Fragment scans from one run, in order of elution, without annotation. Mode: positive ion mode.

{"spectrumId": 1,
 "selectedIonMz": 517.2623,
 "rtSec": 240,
 "Mz": [86.103,120.082,132.105,136.080,170.110,201.120,215.139,231.176,233.150,235.116,240.137,245.183,265.119,279.169,283.200,284.204,293.113,293.144,365.219,371.730,376.222,388.150,388.188,398.170,399.189,399.261,400.224,406.202,439.699,440.219,459.227,475.777,497.230,503.259,511.247,515.231],
 "int": [22.6,100.0,39.6,27.6,12.0,16.9,21.9,32.3,23.9,41.4,16.2,11.9,57.5,46.3,13.2,14.3,47.0,17.7,12.5,14.1,12.0,15.1,18.3,70.1,15.7,19.5,19.6,18.0,12.5,12.1,15.2,12.3,16.0,15.6,26.0,18.0]}

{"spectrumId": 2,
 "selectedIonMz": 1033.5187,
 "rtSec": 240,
 "Mz": [228.138,285.165,345.183,359.230,380.144,398.167,497.236,498.245,511.243,553.215,628.328,629.337,640.337,661.339,672.250,677.685,741.407,742.432,743.422,791.218,803.359,804.352,807.542,827.384,863.336,874.444,884.412,902.424,903.439,916.379,934.860,958.237,986.389,1029.538,1031.390,1033.519],
 "int": [3.8,3.6,4.0,4.0,3.7,7.7,17.5,6.0,3.8,4.1,43.9,16.9,4.1,4.1,4.0,4.7,8.1,11.4,5.0,4.5,16.3,3.8,3.7,3.8,3.8,3.9,4.1,27.1,5.3,3.8,4.6,3.8,3.8,7.7,4.6,100.0]}

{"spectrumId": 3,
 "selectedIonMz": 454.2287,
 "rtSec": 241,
 "Mz": [84.047,86.100,87.059,102.055,113.074,114.057,115.090,120.083,132.104,184.074,185.056,199.181,201.128,202.084,212.064,224.107,229.153,230.078,230.153,231.079,233.161,249.123,261.158,270.109,272.158,276.126,277.119,278.115,281.112,309.105,315.168,326.143,343.161,344.167,363.209,370.132],
 "int": [5.3,25.2,5.9,5.0,13.2,13.7,12.5,28.0,27.2,4.5,7.6,5.3,4.7,16.4,5.5,4.8,13.3,100.0,4.7,4.6,6.7,7.0,8.7,5.1,7.4,4.4,24.3,4.3,5.6,5.6,11.0,4.8,66.3,8.6,4.3,4.5]}

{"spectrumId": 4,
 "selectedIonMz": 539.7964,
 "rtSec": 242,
 "Mz": [86.103,120.086,129.107,130.094,173.129,182.085,189.122,201.120,212.102,231.110,249.126,263.139,264.142,297.157,298.153,299.170,301.154,317.187,325.149,325.183,326.187,333.151,342.213,348.165,359.202,422.161,438.232,439.234,453.261,454.256,493.237,507.262,508.255,515.248,524.275,536.482],
 "int": [6.0,10.4,10.5,6.2,35.1,6.7,15.9,10.0,49.8,8.7,12.3,100.0,30.1,70.8,12.4,6.5,7.6,7.3,55.5,18.5,9.2,9.4,15.2,6.9,6.3,6.0,6.2,9.9,13.3,8.4,6.2,8.3,6.6,6.0,10.8,6.0]}

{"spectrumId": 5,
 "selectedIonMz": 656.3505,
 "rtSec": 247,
 "Mz": [86.102,120.082,129.105,145.059,157.134,173.055,173.129,203.139,230.077,231.084,243.132,245.132,273.155,293.115,318.179,325.184,349.145,360.139,377.146,378.163,378.192,462.232,472.285,472.778,490.223,491.236,518.756,557.346,557.839,558.346,593.366,653.301,653.364,653.422],
 "int": [20.9,20.5,19.6,18.3,20.4,17.2,15.1,28.6,74.0,24.9,19.8,15.8,14.3,20.0,19.3,15.8,76.5,15.6,100.0,25.4,21.0,22.0,15.8,19.4,33.9,22.1,20.4,27.0,17.6,18.4,25.7,19.8,25.0,14.9]}

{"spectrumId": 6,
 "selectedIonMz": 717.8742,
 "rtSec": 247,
 "Mz": [129.104,145.099,158.100,200.139,233.146,260.120,263.140,264.142,283.128,355.229,363.158,390.207,425.243,443.272,452.720,497.310,506.273,513.764,561.681,585.304,586.307,594.320,595.789,599.334,608.665,608.843,610.331,618.827,628.046,632.742,637.824,679.481,688.688,689.906,696.830,715.859],
 "int": [6.6,6.8,9.9,7.6,7.3,9.2,100.0,16.8,15.2,6.8,7.6,7.2,8.0,7.2,7.7,8.3,6.6,7.5,7.0,16.8,9.5,7.1,9.7,6.8,8.3,6.8,7.6,9.9,7.2,7.0,8.6,7.2,7.5,10.5,6.6,10.5]}

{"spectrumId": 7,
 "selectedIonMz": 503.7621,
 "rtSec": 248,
 "Mz": [86.100,115.050,121.087,132.103,141.106,146.099,199.181,200.138,201.122,215.134,228.135,229.123,230.080,240.138,240.216,272.159,273.158,276.131,277.118,279.170,282.180,302.152,329.142,341.217,342.215,392.253,395.459,398.100,414.233,415.236,425.194,432.767,442.222,466.759,481.306,490.237],
 "int": [22.9,9.1,14.6,15.2,10.2,9.3,9.9,59.9,16.8,9.1,54.4,23.8,13.9,15.5,8.5,24.4,12.0,19.7,23.0,16.1,11.7,23.9,100.0,43.5,13.7,9.0,9.3,10.0,20.6,10.4,14.2,9.0,15.6,10.1,8.6,9.1]}

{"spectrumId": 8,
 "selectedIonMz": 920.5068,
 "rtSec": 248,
 "Mz": [186.071,215.143,229.155,329.179,357.170,371.196,385.222,472.243,486.261,514.269,518.253,567.310,571.305,583.335,585.329,586.317,593.295,598.302,630.333,648.262,654.079,658.396,666.379,684.392,685.398,695.690,793.143,813.432,831.462,843.622,844.394,850.179,862.279,891.414,915.948,920.507],
 "int": [11.9,23.6,13.0,15.1,14.0,25.6,10.5,16.5,10.9,12.0,16.6,14.7,20.2,10.4,14.7,14.1,12.0,10.4,10.7,11.0,11.7,11.5,23.4,97.9,16.1,11.8,14.1,12.0,29.4,10.5,15.3,12.2,11.4,14.7,12.4,100.0]}

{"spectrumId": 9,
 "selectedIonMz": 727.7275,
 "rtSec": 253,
 "Mz": [86.097,120.081,187.145,188.148,189.122,212.104,215.140,216.139,230.082,258.108,263.137,297.187,325.185,330.168,331.167,349.139,375.207,377.144,399.211,416.214,453.239,462.237,490.223,531.259,591.282,593.357,657.887,686.361,701.380,721.391,722.411,725.885,726.145,727.723],
 "int": [2.6,2.9,100.0,8.6,4.1,6.9,36.2,4.8,6.2,2.5,3.1,2.6,3.2,14.2,2.8,4.7,2.7,3.2,2.6,3.2,3.5,2.5,6.3,2.6,4.8,2.5,2.9,2.8,2.5,4.1,3.4,3.1,5.2,13.9]}

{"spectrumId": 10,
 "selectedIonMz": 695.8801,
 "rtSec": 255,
 "Mz": [120.087,129.104,166.087,215.139,217.133,240.099,242.186,258.107,259.112,265.153,266.155,315.160,329.183,357.176,358.175,386.233,392.181,393.249,394.252,400.234,414.238,428.209,429.213,472.240,506.324,527.280,528.281,529.256,563.798,598.306,600.329,613.334,613.838,614.313,662.408,692.709],
 "int": [8.0,17.6,16.4,9.2,6.6,17.1,21.8,59.5,16.4,26.0,8.4,9.8,21.0,100.0,14.2,8.1,7.3,41.2,8.2,6.8,6.9,70.3,21.8,8.3,10.8,40.2,7.1,6.5,10.0,6.9,10.2,10.7,8.2,9.6,10.3,8.7]}

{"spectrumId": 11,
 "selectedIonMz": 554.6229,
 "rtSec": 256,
 "Mz": [120.083,129.104,142.063,165.103,166.089,184.073,201.118,202.084,224.140,230.077,231.083,231.116,242.081,248.140,259.110,260.110,276.134,277.134,278.136,279.166,280.174,326.133,343.163,344.138,372.194,388.187,389.221,390.218,457.733,517.306,519.931,522.304,528.287,537.264,541.329,543.275],
 "int": [24.0,3.8,4.5,16.9,7.6,6.8,5.1,7.2,3.9,23.5,4.3,4.3,5.2,10.9,21.1,7.3,100.0,10.2,4.6,16.7,8.6,4.4,4.9,3.8,3.7,3.8,27.6,3.9,5.2,4.6,3.8,10.1,4.3,8.4,4.2,6.3]}

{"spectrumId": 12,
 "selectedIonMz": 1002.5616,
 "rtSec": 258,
 "Mz": [159.091,272.171,373.185,374.188,428.249,458.283,486.272,517.293,518.290,543.293,572.318,586.344,614.326,630.386,631.384,669.328,670.326,687.346,727.426,764.416,765.427,782.418,783.432,784.411,800.435,801.430,816.455,818.469,895.490,896.521,913.513,914.511,915.519,915.547,984.567,1002.560],
 "int": [13.1,8.5,75.6,21.5,21.7,10.1,21.5,13.3,8.6,16.5,7.5,8.9,8.7,13.3,14.2,25.6,10.6,24.2,7.8,10.8,9.1,76.1,19.8,7.8,28.7,10.6,19.9,7.5,7.1,6.6,31.3,13.2,10.7,9.7,13.8,100.0]}

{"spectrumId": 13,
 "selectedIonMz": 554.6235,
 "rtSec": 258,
 "Mz": [86.100,120.083,159.093,165.102,165.140,166.085,183.117,183.155,184.070,187.113,202.083,216.138,229.116,230.077,233.166,236.115,242.143,259.108,273.023,276.133,277.141,278.141,279.168,298.149,323.169,343.160,367.223,372.184,389.218,390.215,423.217,435.734,491.220,523.794,531.606,537.311],
 "int": [10.8,27.1,5.8,32.7,5.5,9.7,5.7,5.5,7.9,7.2,8.0,6.5,5.5,10.2,6.1,7.7,6.0,6.6,6.2,100.0,9.2,10.0,15.7,5.9,6.8,7.3,6.3,6.9,29.0,10.8,5.7,6.6,5.9,6.1,6.1,6.4]}

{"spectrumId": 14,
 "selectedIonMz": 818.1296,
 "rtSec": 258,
 "Mz": [91.057,120.082,187.147,188.144,243.139,261.173,276.131,295.099,409.172,684.256,719.812,727.592,735.794,744.802,756.984,776.616,779.352,780.379,785.381,810.941,811.138,813.386,813.882,815.395,816.260,816.403,816.481,818.135],
 "int": [12.2,36.4,67.0,12.4,13.1,15.3,17.9,13.4,11.8,12.6,13.4,17.8,12.3,16.0,12.7,16.6,11.6,11.5,13.0,12.4,16.5,13.4,15.0,11.9,17.6,12.3,22.4,100.0]}

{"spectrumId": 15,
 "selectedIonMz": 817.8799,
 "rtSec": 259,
 "Mz": [86.101,101.079,120.083,157.098,187.143,215.135,233.165,272.195,276.132,316.157,336.194,386.171,445.233,457.262,706.564,707.326,713.631,748.083,764.018,775.028,775.336,777.635,785.339,790.366,799.655,807.780,810.641,810.873,811.385,811.630,813.641,816.195,817.879],
 "int": [15.7,11.0,57.7,10.7,100.0,25.6,12.0,13.3,22.6,10.6,10.0,18.5,14.5,10.4,13.4,19.1,13.6,12.1,11.6,15.3,12.1,12.7,11.6,15.2,10.9,10.2,20.8,20.2,14.4,19.1,19.6,10.1,66.9]}

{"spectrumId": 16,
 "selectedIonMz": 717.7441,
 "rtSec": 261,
 "Mz": [86.100,120.083,132.100,159.079,173.099,173.132,233.149,360.962,365.227,442.214,453.751,522.297,548.282,554.286,556.223,581.086,596.833,600.804,600.837,601.634,605.367,628.297,631.380,631.701,633.983,634.315,656.312,656.399,658.267,695.865,703.904,711.735,712.072,714.140,714.850,717.743],
 "int": [9.1,5.5,9.8,6.3,5.4,9.2,6.3,5.5,5.5,5.4,6.1,8.7,8.2,6.3,4.9,6.5,5.1,5.3,5.0,6.5,5.1,6.6,5.6,5.2,6.5,5.0,5.4,6.8,6.6,7.5,5.3,6.0,12.5,6.1,5.5,100.0]}

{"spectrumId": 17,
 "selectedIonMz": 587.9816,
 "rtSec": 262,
 "Mz": [159.077,169.101,186.125,197.089,214.117,215.130,230.078,231.165,240.133,244.132,279.165,329.145,330.154,379.213,397.208,398.210,424.225,438.241,442.224,498.274,515.787,517.317,522.303,530.280,530.786,564.603,572.280,577.817,586.393,587.980],
 "int": [17.2,19.2,21.0,23.9,52.5,20.1,33.5,17.6,17.4,16.4,19.7,100.0,35.4,18.4,77.6,26.5,27.3,27.8,30.6,16.4,20.8,24.0,17.6,20.8,25.7,16.9,17.3,16.1,17.7,37.5]}

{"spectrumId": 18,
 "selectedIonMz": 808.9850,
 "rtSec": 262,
 "Mz": [86.102,120.084,129.107,136.076,157.140,185.146,212.115,217.083,248.113,279.145,301.117,316.223,342.219,455.285,471.253,551.592,583.373,634.247,638.377,651.376,651.884,689.257,707.903,708.134,708.423,709.909,712.422,714.427,716.346,718.368,737.462,737.980,743.946,781.176,805.452,808.975],
 "int": [8.4,22.7,11.2,8.5,16.2,12.7,9.0,10.0,9.5,11.3,9.1,17.0,12.5,21.8,12.4,8.9,9.0,10.5,16.7,39.2,19.1,11.6,13.5,8.5,20.1,8.6,25.3,10.3,8.5,8.7,9.5,8.5,10.7,13.1,20.2,100.0]}

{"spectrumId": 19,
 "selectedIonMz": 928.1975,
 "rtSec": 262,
 "Mz": [206.076,279.132,288.162,350.171,373.182,450.181,556.226,559.337,632.351,641.332,649.274,661.403,670.328,680.620,697.841,745.418,782.407,783.420,786.536,787.233,795.365,800.430,835.877,844.367,853.828,876.792,881.429,882.646,890.768,891.475,898.071,913.507,924.436,924.664,925.514,928.199],
 "int": [12.6,20.6,13.4,12.3,12.0,18.4,14.2,16.5,14.8,12.2,13.9,12.2,13.5,16.0,11.8,17.4,57.2,17.4,12.8,13.1,22.9,100.0,13.5,12.9,12.5,18.6,12.2,12.5,14.7,30.5,16.3,21.9,18.0,14.5,18.1,91.9]}

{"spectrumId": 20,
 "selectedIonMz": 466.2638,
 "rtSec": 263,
 "Mz": [86.101,120.083,132.103,159.093,159.111,160.094,160.114,164.933,170.066,187.109,227.149,245.184,246.192,256.133,269.161,271.102,272.174,273.134,273.172,286.157,287.175,297.153,298.155,300.174,315.163,328.164,356.157,373.192,374.186,375.190,385.180,406.667,410.252,414.209,459.278,464.252],
 "int": [27.5,15.7,28.2,100.0,37.2,14.0,9.9,7.3,7.2,27.7,16.2,18.4,6.9,13.9,19.4,14.1,39.2,7.0,15.0,6.8,12.0,29.8,7.4,21.8,19.8,12.1,6.9,43.2,19.8,7.9,11.2,7.1,8.4,19.0,8.5,9.8]}

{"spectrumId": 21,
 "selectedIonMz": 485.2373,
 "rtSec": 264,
 "Mz": [120.077,158.102,159.103,160.118,169.096,170.061,173.135,192.148,200.158,203.020,225.155,229.117,235.103,258.104,272.173,325.139,328.152,334.204,338.211,348.141,349.154,349.651,357.154,372.153,372.657,394.940,397.125,397.168,414.218,417.704,420.184,428.694,429.204,436.213,476.232,485.237],
 "int": [7.7,8.2,10.6,7.1,7.8,7.6,9.0,6.9,8.6,7.6,10.8,14.0,7.2,8.2,7.3,11.1,7.8,7.7,8.0,12.1,22.8,11.5,12.6,8.1,11.9,7.6,7.7,11.1,12.1,8.4,8.6,51.3,18.2,9.2,7.0,100.0]}

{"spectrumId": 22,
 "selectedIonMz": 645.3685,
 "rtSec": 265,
 "Mz": [110.073,136.070,166.081,169.134,182.082,185.163,189.087,197.128,219.145,227.173,229.152,231.160,259.115,276.171,325.078,337.104,419.923,470.944,496.315,513.257,515.522,519.282,526.852,531.769,545.773,553.766,562.726,575.162,581.828,588.855,594.572,607.815,619.316,642.116,642.762,645.367],
 "int": [11.7,7.5,6.9,7.0,8.7,13.9,7.3,7.5,7.7,7.6,27.4,7.6,7.3,6.6,6.9,7.3,9.9,8.7,9.6,7.8,9.9,10.3,7.0,6.7,7.4,9.5,8.1,8.3,6.6,7.0,10.6,8.3,7.9,9.0,6.7,100.0]}

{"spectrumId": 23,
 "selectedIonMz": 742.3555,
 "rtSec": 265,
 "Mz": [120.082,146.114,169.101,182.078,185.166,215.142,229.119,230.127,256.086,302.144,303.098,303.141,314.172,325.192,472.706,486.909,503.766,515.757,528.634,531.322,561.751,588.384,636.156,638.790,660.219,668.858,689.379,698.405,699.991,722.752,727.094,732.808,735.862,735.994,739.417,742.361],
 "int": [34.8,16.8,18.8,18.1,22.1,57.2,28.5,20.1,19.4,18.6,16.6,20.5,16.6,18.1,20.7,16.6,19.6,16.1,20.3,16.3,16.5,16.3,17.6,18.3,18.3,18.8,21.6,21.9,17.6,22.1,17.0,17.2,19.4,19.2,19.2,100.0]}

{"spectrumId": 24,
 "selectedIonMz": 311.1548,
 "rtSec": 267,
 "Mz": [89.041,109.047,110.051,116.051,140.050,150.092,156.079,159.061,162.974,166.067,200.068,215.087,220.070,221.066,222.073,227.074,228.077,232.064,233.074,234.070,235.077,236.090,238.064,240.079,241.085,242.096,243.099,244.067,246.072,247.078,248.084,250.102,260.089,261.093,262.106,263.106],
 "int": [5.8,100.0,6.3,23.8,5.1,4.4,7.8,6.9,7.8,11.4,4.7,9.1,8.6,21.8,11.2,31.0,7.9,6.2,5.6,33.2,15.2,4.4,6.6,6.2,6.7,9.0,5.0,8.3,21.5,43.9,7.8,4.7,7.8,6.0,19.0,4.7]}

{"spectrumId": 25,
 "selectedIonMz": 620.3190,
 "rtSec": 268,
 "Mz": [87.060,103.061,120.082,130.069,195.116,201.124,207.113,208.115,215.139,235.108,236.111,253.125,289.165,302.142,329.142,334.167,335.165,384.233,417.255,429.201,448.208,448.228,455.751,503.270,506.802,529.759,558.629,562.667,564.307,565.953,610.066,615.944,620.325],
 "int": [16.5,15.7,41.7,14.3,15.5,17.7,100.0,15.3,18.3,94.6,14.8,16.2,16.6,14.3,14.4,38.4,16.2,16.1,17.2,14.8,16.4,18.6,14.6,31.3,13.9,14.1,15.0,15.5,24.5,14.3,18.3,14.3,50.9]}

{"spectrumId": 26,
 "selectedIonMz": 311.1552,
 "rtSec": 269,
 "Mz": [84.036,109.049,116.053,121.046,129.074,140.052,154.068,160.975,166.069,207.057,215.091,216.081,220.070,221.068,222.070,224.089,227.072,228.081,233.072,234.072,235.075,235.094,240.050,240.080,241.057,241.083,242.098,245.064,246.074,247.078,248.085,250.102,260.087,262.101,263.102,293.142],
 "int": [4.6,100.0,26.2,4.9,4.7,10.5,6.9,6.6,22.0,6.2,5.3,5.8,6.4,21.5,19.6,4.8,15.6,7.3,8.3,71.0,6.5,14.2,6.7,6.4,6.1,10.1,13.8,5.3,19.2,50.2,6.2,7.3,5.7,19.1,8.2,5.7]}

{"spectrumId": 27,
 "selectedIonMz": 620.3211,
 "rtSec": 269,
 "Mz": [121.090,136.078,189.084,207.114,214.129,216.146,235.107,237.112,263.138,276.117,279.174,334.184,373.112,392.133,409.888,412.976,446.233,451.243,461.265,491.229,501.235,503.778,539.887,543.648,564.315,569.326,576.194,608.310,617.010,620.321],
 "int": [27.3,36.8,26.8,39.0,23.4,22.4,100.0,21.0,22.7,24.1,26.6,23.4,25.4,21.2,20.5,20.7,22.4,26.1,21.7,21.9,21.5,22.4,21.2,23.7,24.6,20.2,19.8,25.6,27.3,33.9]}

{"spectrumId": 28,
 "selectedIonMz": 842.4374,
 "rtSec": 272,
 "Mz": [173.095,201.128,276.131,279.168,353.008,447.263,524.256,537.752,576.305,612.347,623.334,629.288,630.368,658.674,680.348,690.375,694.035,702.380,703.357,703.898,705.374,730.393,746.403,750.888,752.615,759.884,759.918,760.406,760.932,768.920,777.421,787.394,794.592,839.436,840.396,842.438],
 "int": [5.1,6.9,10.9,9.4,5.5,6.6,6.2,5.6,10.1,5.2,4.9,5.0,7.2,5.0,5.6,5.1,5.4,5.1,6.6,7.3,9.2,5.6,6.0,6.7,5.3,11.1,8.6,18.2,8.5,5.9,4.9,9.3,5.5,5.6,5.5,100.0]}

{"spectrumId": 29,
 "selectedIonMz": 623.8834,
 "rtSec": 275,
 "Mz": [120.083,132.111,147.115,182.082,185.165,186.175,187.148,208.119,235.119,247.111,267.142,273.161,277.115,328.191,337.105,339.291,351.224,353.138,401.209,458.221,468.235,494.756,501.244,511.511,520.436,537.760,544.244,546.745,559.846,593.011,595.649,601.615,601.801,609.373,611.802,622.027],
 "int": [10.7,6.3,4.0,3.6,9.4,4.5,7.6,4.8,3.5,11.1,3.7,8.0,5.8,5.4,3.5,3.6,4.1,3.4,6.9,3.6,3.5,5.0,3.8,3.7,4.2,6.2,4.1,3.7,3.6,4.0,4.7,4.5,3.5,4.3,3.9,100.0]}

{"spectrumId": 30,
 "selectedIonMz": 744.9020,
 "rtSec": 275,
 "Mz": [153.110,184.075,218.092,227.179,246.097,261.163,320.161,322.167,333.124,335.190,359.125,377.142,564.314,579.265,603.323,674.180,677.322,722.961,723.131,723.747,725.353,725.866,733.870,734.156,734.352,734.861,740.070,742.359,742.560,742.685,742.762,742.864,742.956,743.126,743.174,743.368],
 "int": [10.5,16.3,12.1,8.2,23.3,8.5,9.9,10.1,15.0,8.9,9.0,13.5,11.8,8.5,10.2,9.4,21.9,12.5,9.9,10.7,16.1,8.5,8.8,9.6,18.7,11.4,10.0,17.4,20.9,9.5,16.3,100.0,38.9,9.1,15.0,61.6]}

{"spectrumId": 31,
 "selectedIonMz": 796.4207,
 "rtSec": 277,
 "Mz": [121.087,215.141,229.169,232.175,280.172,294.164,346.124,392.140,433.979,435.272,459.201,460.211,503.238,526.670,572.292,573.262,581.086,616.764,645.345,648.336,648.846,657.332,657.841,665.386,665.827,671.683,699.892,700.915,701.882,713.873,714.366,714.880,765.499,769.381,794.461,796.416],
 "int": [10.8,12.6,12.0,12.1,15.4,10.3,27.2,10.1,9.5,20.0,9.6,23.9,9.7,9.3,26.0,12.2,13.7,9.6,10.7,9.8,11.8,27.1,17.5,17.2,9.7,9.4,11.0,9.3,10.4,12.3,42.3,20.8,9.5,10.6,13.4,100.0]}

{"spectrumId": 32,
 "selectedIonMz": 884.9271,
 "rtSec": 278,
 "Mz": [215.137,229.157,325.244,346.150,349.150,434.192,448.216,515.302,567.949,580.943,585.269,639.073,642.341,666.388,670.870,691.968,704.345,732.364,741.499,745.819,759.139,767.378,776.121,796.875,796.928,797.373,797.885,801.958,808.389,813.417,825.434,832.455,833.414,866.945,871.348,884.928],
 "int": [7.7,21.2,8.6,8.2,13.1,9.7,16.1,7.3,7.5,9.3,8.7,8.6,9.5,7.5,8.0,7.7,10.1,10.4,7.9,9.2,11.3,7.8,12.4,17.5,13.7,8.1,8.0,10.3,13.5,9.8,12.1,11.1,8.6,8.1,14.2,100.0]}

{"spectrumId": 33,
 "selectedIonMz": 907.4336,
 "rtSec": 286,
 "Mz": [175.051,205.112,219.090,219.133,220.099,229.156,246.182,259.114,347.153,359.129,426.185,480.191,579.271,603.212,648.357,648.544,654.688,676.198,723.350,738.520,767.905,785.943,799.324,822.705,841.086,862.403,862.909,864.405,881.617,892.050,892.441,898.457,899.395,903.702,905.885,907.426],
 "int": [7.3,6.5,7.0,6.5,7.7,8.5,7.7,7.2,9.8,6.9,7.8,8.2,6.5,6.6,6.7,9.4,7.2,8.2,6.9,10.0,6.6,8.2,7.4,8.8,7.1,13.5,9.3,8.1,9.1,6.8,12.8,7.0,7.8,8.5,6.7,100.0]}

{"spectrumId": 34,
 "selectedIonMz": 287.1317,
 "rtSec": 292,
 "Mz": [92.062,105.034,121.103,165.070,166.079,166.113,167.080,197.057,201.051,201.078,202.049,203.044,203.082],
 "int": [8.5,5.2,7.1,100.0,62.3,7.9,7.5,5.7,47.8,9.4,15.1,8.9,4.9]}

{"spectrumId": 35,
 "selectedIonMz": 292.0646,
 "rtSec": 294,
 "Mz": [89.049,91.058,100.004,109.068,120.953,123.005,124.009,124.997,128.065,129.073,130.081,132.969,144.044,148.040,158.978,159.980,160.975,161.978,162.022,163.025,164.030,173.053,178.985,190.964,197.097,197.946,202.080,204.095,205.103,210.054,212.034,219.015,225.050,240.073,247.995],
 "int": [2.3,1.8,1.5,1.9,3.3,7.2,2.2,1.6,9.5,19.8,2.4,2.7,1.8,1.8,100.0,6.8,50.7,2.1,2.7,2.0,3.0,2.5,1.8,2.2,1.3,1.7,1.5,1.8,3.5,2.7,1.7,1.4,3.0,1.5,1.6]}

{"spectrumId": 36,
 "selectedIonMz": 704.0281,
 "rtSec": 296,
 "Mz": [115.054,120.084,121.083,129.108,174.088,184.076,202.083,203.085,219.152,229.154,247.136,273.083,304.126,321.153,322.158,331.141,332.121,349.152,350.157,421.227,448.225,517.306,522.304,586.811,587.824,611.805,636.667,636.998,646.350,660.355,660.861,695.341,698.693,704.026],
 "int": [13.7,73.3,14.5,19.3,100.0,45.2,67.2,27.2,14.5,51.8,14.7,14.8,22.3,28.6,11.6,27.9,33.0,94.9,18.5,11.9,12.5,12.5,14.7,15.5,14.4,17.1,14.2,18.3,14.1,74.7,42.1,17.7,17.0,90.4]}

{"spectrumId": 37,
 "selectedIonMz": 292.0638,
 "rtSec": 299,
 "Mz": [91.065,123.004,124.994,128.065,128.986,129.072,132.964,133.969,134.956,139.112,156.965,158.977,159.983,160.975,161.982,162.022,164.023,165.084,175.078,196.996,203.089,225.041,241.074,245.116,253.918,274.208],
 "int": [4.5,11.6,2.9,13.6,2.1,14.2,4.2,3.2,3.5,3.4,3.5,100.0,15.7,89.4,2.5,2.7,2.0,1.9,2.2,2.8,2.1,2.1,2.2,2.8,2.7,2.0]}

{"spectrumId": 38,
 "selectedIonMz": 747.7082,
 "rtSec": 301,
 "Mz": [104.056,120.083,135.001,198.089,201.071,218.101,229.067,246.090,317.100,333.121,335.120,435.166,448.220,452.189,462.173,464.165,480.183,480.213,481.193,579.262,587.817,605.540,612.201,660.350,662.888,703.369,704.372,710.427,716.890,717.397,741.363,741.706,742.024,742.702,745.332,747.705],
 "int": [16.8,5.6,5.0,5.2,6.0,7.2,9.6,43.8,6.8,34.4,5.1,8.9,5.4,5.5,9.1,4.6,6.6,5.0,5.9,4.9,5.0,8.4,4.7,6.2,4.5,16.0,10.4,4.6,5.1,10.1,8.2,21.1,11.0,12.6,5.1,100.0]}

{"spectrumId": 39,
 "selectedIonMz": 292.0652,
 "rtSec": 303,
 "Mz": [103.056,123.002,124.009,125.000,128.065,129.072,132.964,158.978,159.982,160.975,161.977,162.027,205.102,225.047],
 "int": [1.5,7.0,2.3,1.5,9.4,14.7,1.4,100.0,8.3,66.0,3.1,1.0,3.6,1.1]}

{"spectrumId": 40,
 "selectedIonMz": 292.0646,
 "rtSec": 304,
 "Mz": [91.057,123.002,124.009,124.998,128.065,129.072,130.076,132.965,158.978,159.981,160.975,161.977,162.022,205.100,225.048,240.071],
 "int": [1.5,5.8,3.0,1.5,7.3,15.0,1.1,1.5,100.0,8.1,57.3,3.0,1.6,3.5,1.4,1.3]}

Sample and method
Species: Homo sapiens
Mass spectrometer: maXis
Clinical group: cystic fibrosis
Method: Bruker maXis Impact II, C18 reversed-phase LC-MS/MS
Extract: ethyl acetate and methanol
Material: sputum
Study: Longitudinal CF Sputum Samples
MassIVE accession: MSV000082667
